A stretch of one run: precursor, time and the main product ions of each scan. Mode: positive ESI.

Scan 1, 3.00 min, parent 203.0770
peak_mz: 79.0539 81.0703 84.9608 98.9871 105.0433 124.9899 127.0072 139.0068 141.0221 143.1073 144.1130 175.0294 193.0421 201.0428
Relative: 7 8 6 6 6 6 6 7 6 100 13 9 11 8

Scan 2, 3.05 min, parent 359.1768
peak_mz: 105.0335 163.0767 181.0565 197.0503 199.0646 203.0598 215.0602 217.0763 218.0795 233.0715 235.0872 236.0907 253.0995 359.1732
Relative: 7 7 9 3 27 3 12 75 6 20 100 8 3 4

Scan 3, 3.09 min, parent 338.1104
peak_mz: 98.9750 107.0503 128.1089 161.1085 181.0535 181.0935 211.1445 291.0406 294.9234 317.1514 318.1563 336.1653 336.2248 338.1089
Relative: 41 40 36 29 42 30 28 44 40 29 44 50 28 100

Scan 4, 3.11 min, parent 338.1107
peak_mz: 107.0493 167.0726 177.1032 181.0516 215.0266 232.0754 258.9676 291.0406 292.2488 312.9307 320.1933 336.1668 336.2234 338.1102
Relative: 68 31 36 76 24 30 25 24 24 32 44 40 25 100

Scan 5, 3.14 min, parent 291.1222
peak_mz: 107.0480 107.0863 119.0878 123.0461 145.0504 149.0597 151.0386 153.0559 179.0018 181.0502 197.0145 215.0242 273.1723 291.1221
Relative: 7 10 9 17 7 7 10 7 22 11 29 44 8 100

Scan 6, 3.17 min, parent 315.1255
peak_mz: 105.0344 106.0377 107.0496 108.0528 120.0809 149.0607 150.0646 150.0907 151.0429 151.0746 253.1541 277.1562 295.1693 313.2050
Relative: 35 3 54 4 15 100 6 5 3 2 2 4 3 2

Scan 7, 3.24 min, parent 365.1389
peak_mz: 120.0814 149.0606 163.0776 167.0719 181.0510 207.1151 209.0847 251.0872 275.0820 345.1813 349.1661 349.2071 363.1808 365.1388
Relative: 17 19 14 76 26 17 21 11 10 11 17 18 17 100

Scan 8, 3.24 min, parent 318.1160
peak_mz: 105.0342 123.0449 136.0399 137.0628 149.0611 150.0641 151.0401 159.0930 181.0514 225.0794 229.0765 231.0929 243.0927 247.0857
Relative: 37 67 77 21 100 55 35 18 83 18 32 20 20 51

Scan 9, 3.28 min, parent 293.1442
peak_mz: 145.0167 161.0672 163.0288 174.0736 181.0461 189.0438 205.0925 207.0556 233.0712 249.1196 251.0825 271.1333 277.0972 293.1442
Relative: 18 30 25 15 36 20 15 54 38 17 62 33 43 100

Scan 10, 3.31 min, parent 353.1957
peak_mz: 107.0499 120.0824 146.0626 163.0284 192.0689 207.0552 215.0232 251.0814 263.0832 330.1648 330.6666 333.1696 351.1803 353.1960
Relative: 5 6 5 5 5 9 5 5 5 9 6 6 49 100

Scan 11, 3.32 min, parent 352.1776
peak_mz: 170.1198 171.1232 207.0545 251.0853 263.0830 307.1080 308.1505 330.1641 330.6676 332.1705 349.1795 350.1824 350.2374 352.1795
Relative: 10 12 10 7 8 7 8 22 9 12 7 17 7 100

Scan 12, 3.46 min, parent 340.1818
peak_mz: 105.0346 136.0764 137.0802 161.0653 163.0315 163.0771 164.0732 181.0506 207.0569 251.0819 337.6755 338.1113 338.1758 338.2034
Relative: 75 27 19 21 22 100 27 25 43 27 62 49 34 20

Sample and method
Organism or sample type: Homo sapiens
Acquired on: impact
This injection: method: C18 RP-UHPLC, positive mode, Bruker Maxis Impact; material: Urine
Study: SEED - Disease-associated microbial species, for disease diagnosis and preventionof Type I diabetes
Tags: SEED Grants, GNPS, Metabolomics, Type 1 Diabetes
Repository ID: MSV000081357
